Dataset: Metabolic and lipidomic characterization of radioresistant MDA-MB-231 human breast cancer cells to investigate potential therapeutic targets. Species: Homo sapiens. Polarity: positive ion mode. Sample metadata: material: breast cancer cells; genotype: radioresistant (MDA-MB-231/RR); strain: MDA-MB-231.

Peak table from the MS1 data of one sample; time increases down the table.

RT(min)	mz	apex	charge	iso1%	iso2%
0.46	627.4	2.9e4	-	-	-
0.46	622.9	2.9e4	-	-	-
0.46	624.7	2.9e4	-	-	-
0.46	504.6	2.4e4	-	-	-
0.46	747.6	2.3e4	-	-	-
0.46	623.5	2.2e4	-	-	-
0.46	823.7	2.2e4	-	-	-
0.46	579.3	3.2e4	-	-	-
0.46	782.6	2.9e4	-	-	-
0.46	719.9	2.7e4	-	-	-
0.46	718.2	2.4e4	-	-	-
0.46	565.2	2.3e4	-	-	-
0.46	826.5	2.1e4	-	-	-
0.46	790.1	3.5e4	-	-	-
0.46	832.5	2.9e4	-	-	-
0.46	806.4	2.4e4	1	66	-
0.46	748.3	2.4e4	-	-	-
0.46	597.0	2.2e4	-	-	-
0.46	613.6	2.0e4	-	-	-
0.46	763.7	2.8e4	1	62	-
0.46	630.7	2.3e4	-	-	-
0.46	686.9	2.2e4	-	-	-
0.47	590.9	2.9e4	-	-	-
0.47	1014.4	4.2e4	-	-	-
0.47	812.1	2.8e4	-	-	-
0.47	686.1	2.6e4	-	-	-
0.47	642.5	2.6e4	-	-	-
0.47	579.8	2.2e4	-	-	-
0.47	836.3	2.0e4	-	-	-
0.47	1009.5	4.4e4	-	-	-
0.47	784.8	4.1e4	-	-	-
0.47	585.0	3.1e4	-	-	-
0.47	790.5	2.7e4	-	-	-
0.47	798.2	2.5e4	-	-	-
0.47	732.1	2.4e4	-	-	-
0.47	705.9	2.4e4	-	-	-
0.47	793.4	2.0e4	-	-	-
0.47	758.4	4.4e4	-	-	-
0.47	815.0	3.6e4	-	-	-
0.47	824.7	2.4e4	1	63	-
0.47	508.7	3.8e4	-	-	-
0.47	596.0	3.5e4	1	53	-
0.47	626.5	2.4e4	-	-	-
0.47	1008.4	2.2e4	-	-	-
0.47	642.9	2.2e4	-	-	-
0.47	707.9	2.0e4	-	-	-
0.48	746.5	3.2e4	-	-	-
0.48	777.2	2.2e4	-	-	-
0.48	798.0	2.4e4	-	-	-
0.48	580.9	2.1e4	-	-	-
0.48	789.6	3.7e4	-	-	-
0.48	822.6	2.5e4	-	-	-
0.48	684.0	2.3e4	-	-	-
0.48	534.7	2.0e4	-	-	-
0.48	576.6	4.3e4	-	-	-
0.48	759.8	4.0e4	-	-	-
0.48	1036.9	3.6e4	-	-	-
0.48	625.0	3.3e4	-	-	-
0.48	703.4	2.9e4	-	-	-
0.48	833.4	2.6e4	-	-	-
0.48	721.2	2.6e4	-	-	-
0.48	564.5	2.5e4	-	-	-
0.48	612.1	4.1e4	-	-	-
0.48	592.1	3.1e4	-	-	-
0.48	815.6	3.0e4	-	-	-
0.48	796.6	2.4e4	-	-	-
0.48	1038.8	2.3e4	1	66	-
0.48	591.2	2.1e4	-	-	-
0.48	793.1	2.1e4	-	-	-
0.49	815.2	3.3e4	-	-	-
0.49	577.0	3.0e4	-	-	-
0.49	623.3	2.5e4	-	-	-
0.49	768.4	3.5e4	-	-	-
0.49	593.1	3.5e4	-	-	-
0.49	608.2	3.5e4	-	-	-
0.49	814.5	2.2e4	-	-	-
0.49	744.4	2.2e4	-	-	-
0.49	778.0	2.1e4	-	-	-
0.49	1034.7	2.1e4	-	-	-
0.49	678.4	2.0e4	-	-	-
0.49	838.5	2.0e4	-	-	-
0.49	762.4	3.6e4	-	-	-
0.49	810.5	2.8e4	-	-	-
0.49	627.5	2.6e4	-	-	-
0.49	830.4	2.1e4	-	-	-
0.49	762.6	3.9e4	-	-	-
0.49	594.2	3.4e4	-	-	-
0.49	613.1	2.8e4	-	-	-
0.49	782.5	2.7e4	-	-	-
0.50	832.8	3.3e4	-	-	-
0.50	816.3	3.3e4	-	-	-
0.50	759.4	3.2e4	-	-	-
0.50	783.5	2.9e4	-	-	-
0.50	591.9	2.6e4	-	-	-
0.50	718.6	2.5e4	-	-	-
0.50	641.1	2.5e4	-	-	-
0.50	614.0	2.4e4	-	-	-
0.50	532.2	3.5e4	-	-	-
0.50	670.5	3.0e4	-	-	-
0.50	986.4	2.6e4	-	-	-
